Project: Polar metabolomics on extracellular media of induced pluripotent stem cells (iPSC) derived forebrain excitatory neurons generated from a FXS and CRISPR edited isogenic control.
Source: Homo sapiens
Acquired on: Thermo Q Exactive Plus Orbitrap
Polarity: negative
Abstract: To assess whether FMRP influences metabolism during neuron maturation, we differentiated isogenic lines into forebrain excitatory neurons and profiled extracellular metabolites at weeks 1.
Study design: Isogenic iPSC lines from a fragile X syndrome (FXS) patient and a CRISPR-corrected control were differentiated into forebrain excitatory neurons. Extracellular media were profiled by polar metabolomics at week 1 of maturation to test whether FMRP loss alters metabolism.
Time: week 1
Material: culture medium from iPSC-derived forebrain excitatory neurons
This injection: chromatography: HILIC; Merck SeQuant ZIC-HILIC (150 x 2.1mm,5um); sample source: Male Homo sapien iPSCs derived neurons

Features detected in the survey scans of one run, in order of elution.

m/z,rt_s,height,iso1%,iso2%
372.044,449,3.2e4,-,-
295.097,451,2.5e5,11,-
136.876,451,2.0e5,-,-
209.934,451,1.7e5,-,-
157.907,451,1.7e5,-,-
251.107,451,1.5e5,8,4
311.912,451,1.1e5,-,-
136.862,451,8.8e4,-,-
260.998,451,8.7e4,-,-
140.871,451,7.9e4,-,-
144.865,451,6.5e4,-,-
128.899,451,5.2e4,-,-
212.928,451,4.8e4,-,-
186.113,451,4.7e4,-,-
329.172,451,4.6e4,-,-
103.039,451,3.3e4,-,-
260.918,451,3.2e4,-,-
332.916,451,1.2e5,-,-
295.050,451,3.5e4,-,-
258.921,452,2.3e5,-,-
138.874,452,2.1e5,-,-
172.097,452,9.6e4,-,-
197.957,452,7.0e4,-,-
414.129,452,5.8e4,-,-
170.828,452,5.8e4,-,-
159.905,452,5.7e4,-,-
328.081,452,4.1e4,-,-
261.982,452,3.5e4,-,-
169.830,452,3.2e4,-,-
230.801,452,3.0e4,-,-
246.057,453,2.5e5,11,44
172.957,453,2.5e5,-,-
188.092,453,1.4e5,-,-
175.024,453,1.4e5,-,-
233.924,453,1.4e5,-,-
110.925,453,1.0e5,-,-
154.946,453,9.4e4,-,-
314.086,453,8.1e4,-,-
135.019,453,5.4e4,-,-
259.985,453,3.7e4,-,-
199.953,453,3.1e4,-,-
230.103,454,2.3e5,9,-
287.912,454,1.1e5,10,41
234.921,454,9.1e4,-,-
350.050,454,6.9e4,17,48
248.114,454,4.9e4,-,-
270.899,454,3.4e4,-,-
155.910,455,2.7e5,-,-
198.954,455,2.5e5,-,-
96.921,455,2.5e5,-,-
377.086,455,2.2e5,19,40
310.902,455,1.6e5,17,17
148.863,455,1.4e5,-,-
364.889,455,1.4e5,27,54
292.892,455,1.1e5,-,-
180.859,455,1.1e5,-,-
336.899,455,9.4e4,-,-
252.942,455,8.5e4,-,-
178.858,455,8.2e4,-,-
288.877,455,8.1e4,-,-
370.869,455,8.0e4,-,-
200.806,455,8.0e4,-,-
214.048,455,7.5e4,-,-
135.944,455,7.2e4,-,-
266.804,455,6.7e4,-,-
192.066,455,6.3e4,-,-
346.879,455,5.2e4,14,-
179.859,455,5.1e4,-,-
103.002,455,4.5e4,-,-
182.861,455,4.4e4,-,-
286.047,455,4.2e4,-,-
306.120,455,3.6e4,-,-
340.104,455,3.3e4,-,-
234.930,455,3.3e4,-,-
290.906,455,3.2e4,-,-
396.078,455,3.2e4,-,-
346.891,455,1.7e5,19,53
274.094,455,9.6e4,14,-
268.902,455,6.9e4,-,-
134.883,456,2.6e5,-,-
284.049,456,2.5e5,-,-
216.088,456,2.1e5,-,-
134.864,456,1.8e5,-,-
212.093,456,1.5e5,-,-
152.883,456,1.4e5,-,-
363.023,456,1.3e5,11,-
268.801,456,1.1e5,-,-
406.903,456,1.1e5,-,-
286.880,456,9.0e4,-,-
178.061,456,8.7e4,-,-
200.057,456,7.7e4,-,-
270.798,456,7.6e4,-,-
159.030,456,7.2e4,-,-
198.809,456,6.2e4,-,-
204.825,456,6.1e4,-,-
201.089,456,5.4e4,-,-
260.787,456,5.2e4,-,-
176.858,456,5.2e4,-,-
202.803,456,5.1e4,-,-
264.781,456,4.8e4,-,-
